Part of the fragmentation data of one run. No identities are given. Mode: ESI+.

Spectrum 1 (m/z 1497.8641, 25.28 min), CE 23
MZ	Rel. Int. [%]
158.019	73.8
188.135	60.3
202.066	100.0
396.460	68.9
637.073	77.5
889.526	70.6

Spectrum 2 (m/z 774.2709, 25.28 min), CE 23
MZ	Rel. Int. [%]
193.938	75.0
197.871	86.5
358.381	86.7
385.152	76.5
392.270	79.5
632.174	93.5
739.117	100.0

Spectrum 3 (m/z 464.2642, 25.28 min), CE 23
MZ	Rel. Int. [%]
56.485	76.2
60.589	100.0
67.842	77.8
88.221	78.6
378.723	84.3
433.579	75.8

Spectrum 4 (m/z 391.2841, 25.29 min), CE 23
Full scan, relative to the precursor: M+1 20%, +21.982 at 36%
MZ	Rel. Int. [%]
59.921	73.5
99.010	68.3
145.852	73.3
201.175	68.9
209.236	84.7
229.916	70.3
245.828	100.0
264.165	76.4

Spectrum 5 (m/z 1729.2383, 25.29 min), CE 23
MZ	Rel. Int. [%]
226.427	67.3
233.708	74.4
321.870	75.0
446.506	100.0
481.455	69.2
510.085	82.9
605.473	69.3
1093.135	89.8
1406.482	83.8

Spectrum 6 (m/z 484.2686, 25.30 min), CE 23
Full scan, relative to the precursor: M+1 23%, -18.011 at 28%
MZ	Rel. Int. [%]
60.928	43.4
86.114	46.7
308.035	50.3
484.275	100.0

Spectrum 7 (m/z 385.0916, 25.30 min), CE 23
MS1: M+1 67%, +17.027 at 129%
MZ	Rel. Int. [%]
53.903	12.2
55.015	10.8
127.845	10.0
185.789	10.5
256.722	10.0
309.691	11.4
385.092	100.0

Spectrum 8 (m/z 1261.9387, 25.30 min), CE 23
MZ	Rel. Int. [%]
325.831	94.7
393.805	99.6
502.006	90.6
613.831	96.4
739.987	100.0

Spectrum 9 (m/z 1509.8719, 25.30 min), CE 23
MZ	Rel. Int. [%]
151.804	87.0
294.605	89.9
306.745	81.5
330.166	85.0
439.890	90.0
511.274	92.4
709.667	81.0
1500.282	100.0

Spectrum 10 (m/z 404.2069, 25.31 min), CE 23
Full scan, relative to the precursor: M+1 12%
MZ	Rel. Int. [%]
52.926	92.6
69.020	88.1
146.818	92.9
210.800	96.3
322.866	93.5
332.674	100.0
363.303	91.7
372.103	86.7

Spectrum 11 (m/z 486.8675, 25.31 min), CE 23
MZ	Rel. Int. [%]
68.094	85.2
95.900	79.0
152.825	79.4
295.296	84.4
451.901	89.2
465.215	99.8
480.867	100.0

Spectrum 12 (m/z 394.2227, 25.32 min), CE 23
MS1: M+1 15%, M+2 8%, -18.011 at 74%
MZ	Rel. Int. [%]
52.928	100.0
61.892	78.7
82.939	97.6
93.939	76.9
106.950	74.0
246.745	82.5
302.795	97.9
329.839	84.4

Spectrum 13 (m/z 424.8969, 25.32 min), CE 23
MZ	Rel. Int. [%]
63.964	84.8
80.937	84.1
107.112	93.4
163.111	88.9
193.169	83.0
259.862	81.6
322.977	100.0
403.339	98.2

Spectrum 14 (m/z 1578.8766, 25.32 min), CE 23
MZ	Rel. Int. [%]
210.582	95.3
287.169	89.5
395.014	94.9
488.566	93.6
696.957	93.1
1498.366	100.0

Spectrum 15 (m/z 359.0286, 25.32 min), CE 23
MZ	Rel. Int. [%]
50.496	86.9
58.068	92.2
68.771	80.5
101.418	89.7
110.647	92.3
121.689	100.0
176.549	83.8
190.242	88.1
271.177	92.3

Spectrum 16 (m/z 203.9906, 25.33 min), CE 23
MZ	Rel. Int. [%]
88.978	16.1
157.936	16.2
203.991	100.0

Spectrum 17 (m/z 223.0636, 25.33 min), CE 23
MZ	Rel. Int. [%]
92.112	13.7
111.887	18.9
124.974	15.7
150.129	13.8
158.081	16.6
223.064	100.0

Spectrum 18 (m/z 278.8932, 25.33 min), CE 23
MZ	Rel. Int. [%]
67.920	89.8
210.998	100.0

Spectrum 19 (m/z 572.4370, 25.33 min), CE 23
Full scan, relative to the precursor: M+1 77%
MZ	Rel. Int. [%]
61.053	97.1
127.859	86.1
189.939	92.2
291.725	90.4
322.802	100.0
498.915	95.8
539.150	86.7

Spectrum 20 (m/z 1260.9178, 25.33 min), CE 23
MZ	Rel. Int. [%]
355.108	84.3
484.892	70.0
608.840	71.9
616.518	73.5
631.933	74.6
896.789	92.8
1109.113	100.0
1249.253	84.9

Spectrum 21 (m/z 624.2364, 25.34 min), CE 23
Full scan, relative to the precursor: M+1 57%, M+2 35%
MZ	Rel. Int. [%]
69.082	73.7
72.899	85.3
109.011	78.9
133.981	88.3
182.837	86.7
253.193	81.6
268.195	73.9
534.809	76.7
567.888	100.0
596.813	90.7

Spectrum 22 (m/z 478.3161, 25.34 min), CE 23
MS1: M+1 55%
MZ	Rel. Int. [%]
130.725	77.3
223.564	78.0
263.455	75.3
337.506	100.0

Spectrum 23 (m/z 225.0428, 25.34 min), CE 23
MZ	Rel. Int. [%]
52.208	25.3
61.114	27.1
65.693	30.0
71.561	27.6
94.761	30.4
134.422	29.9
138.775	27.2
225.043	100.0

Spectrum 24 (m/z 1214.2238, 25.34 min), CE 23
MZ	Rel. Int. [%]
152.148	46.3
202.089	100.0
216.040	54.5
228.970	47.6
332.007	50.8
517.813	54.5

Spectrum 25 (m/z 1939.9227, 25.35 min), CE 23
MZ	Rel. Int. [%]
463.445	85.0
527.393	89.8
600.953	90.3
812.962	100.0
926.729	85.4

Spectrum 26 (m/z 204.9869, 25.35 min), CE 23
MZ	Rel. Int. [%]
48.935	10.3
95.046	10.3
204.987	100.0

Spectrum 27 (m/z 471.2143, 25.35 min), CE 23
MZ	Rel. Int. [%]
55.008	24.8
62.084	25.9
66.048	22.7
69.019	21.7
94.017	22.6
118.862	22.3
143.153	24.1
175.880	28.5
266.252	22.6
317.213	27.1
344.236	29.7
402.361	27.4
471.214	100.0

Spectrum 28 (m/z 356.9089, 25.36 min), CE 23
MZ	Rel. Int. [%]
72.065	89.7
83.034	92.5
88.978	100.0

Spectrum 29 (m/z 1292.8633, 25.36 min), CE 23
MZ	Rel. Int. [%]
149.820	86.6
157.839	85.3
178.124	87.4
191.837	91.6
228.007	93.7
259.822	80.0
441.450	100.0
1168.616	95.3

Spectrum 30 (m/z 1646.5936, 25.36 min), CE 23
MZ	Rel. Int. [%]
166.971	90.6
168.603	93.7
171.044	87.7
185.585	72.7
197.152	86.2
402.311	85.3
535.662	93.2
708.693	98.6
913.459	100.0
1134.712	93.6
1183.238	93.2

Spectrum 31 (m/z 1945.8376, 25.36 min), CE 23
MZ	Rel. Int. [%]
205.486	91.9
245.454	100.0
285.279	79.5
418.436	82.4
641.846	82.2
810.762	95.1
887.844	99.4
1031.059	88.3

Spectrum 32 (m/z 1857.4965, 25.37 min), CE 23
MZ	Rel. Int. [%]
171.774	66.2
238.833	67.5
309.530	66.7
356.653	74.1
421.423	74.9
454.792	66.3
472.951	69.6
517.834	70.4
838.201	73.6
1738.798	100.0

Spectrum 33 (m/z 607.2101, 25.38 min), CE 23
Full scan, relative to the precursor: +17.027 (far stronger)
MZ	Rel. Int. [%]
64.977	100.0
69.958	77.2
261.903	70.8
516.088	96.6

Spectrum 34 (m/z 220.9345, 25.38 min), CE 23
MZ	Rel. Int. [%]
90.977	100.0
125.073	20.4

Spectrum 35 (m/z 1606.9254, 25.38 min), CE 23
MZ	Rel. Int. [%]
152.369	97.7
156.801	89.6
170.069	92.5
246.245	93.3
274.667	100.0

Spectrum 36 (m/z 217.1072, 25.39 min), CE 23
MZ	Rel. Int. [%]
83.118	18.2
83.977	17.6
100.023	18.8
105.920	17.9
155.070	27.1
190.196	16.9
217.108	100.0

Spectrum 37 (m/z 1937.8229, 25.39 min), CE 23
MZ	Rel. Int. [%]
333.242	100.0
409.821	72.3
559.820	76.3
814.600	75.4
911.393	79.2
1638.807	81.2

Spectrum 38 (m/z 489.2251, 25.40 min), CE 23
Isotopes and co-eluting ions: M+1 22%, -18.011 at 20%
MZ	Rel. Int. [%]
82.012	7.2
95.140	6.5
102.714	6.2
102.889	7.8
108.190	6.9
117.727	7.3
120.673	6.8
216.626	6.9
489.225	100.0

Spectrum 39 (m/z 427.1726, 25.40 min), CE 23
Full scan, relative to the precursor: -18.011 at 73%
MZ	Rel. Int. [%]
129.166	22.5
160.099	25.7
191.176	23.0
204.923	24.8
237.068	23.8
427.173	100.0

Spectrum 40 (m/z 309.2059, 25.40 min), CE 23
MZ	Rel. Int. [%]
87.946	80.0
101.968	70.8
164.874	83.1
227.206	100.0
262.886	75.6
309.204	69.2

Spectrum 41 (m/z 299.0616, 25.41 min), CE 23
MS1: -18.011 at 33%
MZ	Rel. Int. [%]
57.036	55.7
171.900	64.8
215.936	57.2
225.127	100.0

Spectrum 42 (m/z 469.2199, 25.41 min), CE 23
MZ	Rel. Int. [%]
63.062	26.7
101.996	27.2
151.815	27.0
373.838	30.9
458.060	34.6
469.220	100.0

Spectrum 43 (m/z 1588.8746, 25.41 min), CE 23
MZ	Rel. Int. [%]
171.597	88.1
194.423	87.7
209.936	74.7
281.286	79.4
390.926	77.0
608.856	90.6
673.011	82.8
745.449	87.8
783.504	100.0
1338.817	86.5
1383.949	80.3

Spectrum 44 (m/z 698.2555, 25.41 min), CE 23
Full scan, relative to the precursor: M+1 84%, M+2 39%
MZ	Rel. Int. [%]
108.872	40.1
221.085	64.4
239.095	46.0
255.303	39.6
275.839	37.2
295.103	100.0
299.062	65.2
369.124	52.9
619.608	40.8

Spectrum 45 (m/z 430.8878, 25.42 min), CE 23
MZ	Rel. Int. [%]
51.053	40.9
76.941	40.4
94.021	37.4
116.988	35.7
203.071	36.9
219.246	40.3
284.309	51.1
359.029	47.8
361.026	100.0
363.012	47.0

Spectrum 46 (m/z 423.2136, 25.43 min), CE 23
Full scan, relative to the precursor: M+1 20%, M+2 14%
MZ	Rel. Int. [%]
56.893	7.4
85.990	7.3
89.124	7.0
93.936	7.9
168.830	7.5
171.167	7.5
174.121	6.9
224.245	7.7
258.245	8.2
423.214	100.0

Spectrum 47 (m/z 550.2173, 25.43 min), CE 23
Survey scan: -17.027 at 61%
MZ	Rel. Int. [%]
61.551	100.0
63.359	86.5
63.932	95.7
76.087	81.3
91.427	92.8
114.188	83.8
119.828	90.6
122.298	87.9
201.791	99.2
262.431	92.4

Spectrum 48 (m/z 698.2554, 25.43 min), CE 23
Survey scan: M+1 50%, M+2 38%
MZ	Rel. Int. [%]
78.012	85.8
96.023	70.5
115.016	81.5
197.155	100.0
329.315	70.1
362.416	74.9
388.335	69.9
423.067	94.0

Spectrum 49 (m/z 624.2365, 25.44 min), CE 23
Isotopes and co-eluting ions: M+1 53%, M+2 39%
MZ	Rel. Int. [%]
92.938	88.4
98.386	90.8
137.526	94.5
170.359	92.9
175.520	95.9
178.016	100.0
472.457	90.7

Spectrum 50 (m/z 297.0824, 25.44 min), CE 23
MZ	Rel. Int. [%]
82.027	92.5
125.146	100.0
138.897	87.6
199.908	88.4

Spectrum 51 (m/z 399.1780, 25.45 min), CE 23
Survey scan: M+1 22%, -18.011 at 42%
MZ	Rel. Int. [%]
70.029	2.6
116.046	2.2
203.085	11.3
229.913	2.3
303.804	2.5
399.178	100.0

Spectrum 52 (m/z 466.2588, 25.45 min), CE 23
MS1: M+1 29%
MZ	Rel. Int. [%]
248.942	86.0
332.797	92.2
394.203	100.0
400.020	93.5

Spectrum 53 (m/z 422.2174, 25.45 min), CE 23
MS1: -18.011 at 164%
MZ	Rel. Int. [%]
73.062	97.4
110.877	85.8
168.212	94.0
274.819	100.0

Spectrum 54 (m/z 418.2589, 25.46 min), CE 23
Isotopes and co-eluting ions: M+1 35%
MZ	Rel. Int. [%]
50.284	81.2
53.470	79.2
56.109	78.8
59.227	84.7
78.358	77.5
103.203	100.0
113.324	78.6
118.023	87.4
145.722	81.8
242.147	79.0
257.363	86.4

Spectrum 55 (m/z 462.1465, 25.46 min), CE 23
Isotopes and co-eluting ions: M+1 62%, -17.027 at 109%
MZ	Rel. Int. [%]
51.020	72.4
67.888	79.4
86.105	85.0
162.113	75.9
332.185	84.1
357.123	100.0
362.672	98.6
445.204	86.3

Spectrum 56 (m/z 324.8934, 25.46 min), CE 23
MZ	Rel. Int. [%]
53.034	89.4
56.993	80.1
63.939	78.3
76.957	100.0
85.069	95.4
172.824	99.8
282.963	85.6
284.088	83.9

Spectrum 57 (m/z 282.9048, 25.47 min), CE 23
MZ	Rel. Int. [%]
87.021	85.3
134.933	92.5
209.193	100.0
223.131	86.9
243.176	88.4

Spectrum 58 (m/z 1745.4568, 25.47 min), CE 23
MZ	Rel. Int. [%]
215.551	77.8
280.676	77.5
308.418	76.2
363.552	100.0
381.164	79.2
478.470	85.5
651.291	87.5
684.147	79.3
718.732	92.9
846.260	91.6
901.471	99.4
1066.990	89.3
1400.667	88.1

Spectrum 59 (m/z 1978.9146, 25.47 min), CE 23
MZ	Rel. Int. [%]
202.066	100.0
210.905	70.9
229.764	62.9
289.495	69.9
296.302	70.1
499.503	71.7
901.110	78.9
921.199	67.3
990.513	68.3
1536.757	85.4

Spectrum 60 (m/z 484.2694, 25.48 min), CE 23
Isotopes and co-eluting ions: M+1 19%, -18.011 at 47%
MZ	Rel. Int. [%]
100.890	47.0
102.086	51.1
149.821	56.1
157.959	44.7
202.089	73.1
202.219	39.7
210.846	47.2
272.115	48.5
484.275	100.0

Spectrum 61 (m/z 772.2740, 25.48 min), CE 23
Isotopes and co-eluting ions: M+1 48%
MZ	Rel. Int. [%]
116.967	70.3
200.103	60.2
202.089	100.0
239.096	73.4
316.004	59.1
338.769	58.1
391.826	68.0
398.104	58.6
423.249	58.8
454.278	67.3
471.136	64.8
553.583	60.3

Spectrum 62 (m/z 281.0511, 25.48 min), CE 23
MZ	Rel. Int. [%]
51.515	52.2
51.568	66.4
51.574	60.6
57.167	64.1
61.731	54.3
64.372	63.9
82.209	56.8
86.664	55.2
114.015	63.1
116.655	62.7
129.635	58.0
281.050	100.0

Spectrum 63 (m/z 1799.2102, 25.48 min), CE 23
MZ	Rel. Int. [%]
152.460	90.3
157.424	98.5
163.298	78.0
179.165	82.0
237.151	81.7
456.450	78.5
800.055	90.7
967.488	82.5
997.340	74.2
1000.389	100.0

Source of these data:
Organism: Homo sapiens
Mass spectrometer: Thermo Orbitrap Exploris 240
Treatment: HCMV infection (TB40/E-GFP)
Time: 24 hours post infection
Strain: HFF-hTERT fibroblasts
Material: cultured fibroblast cells
This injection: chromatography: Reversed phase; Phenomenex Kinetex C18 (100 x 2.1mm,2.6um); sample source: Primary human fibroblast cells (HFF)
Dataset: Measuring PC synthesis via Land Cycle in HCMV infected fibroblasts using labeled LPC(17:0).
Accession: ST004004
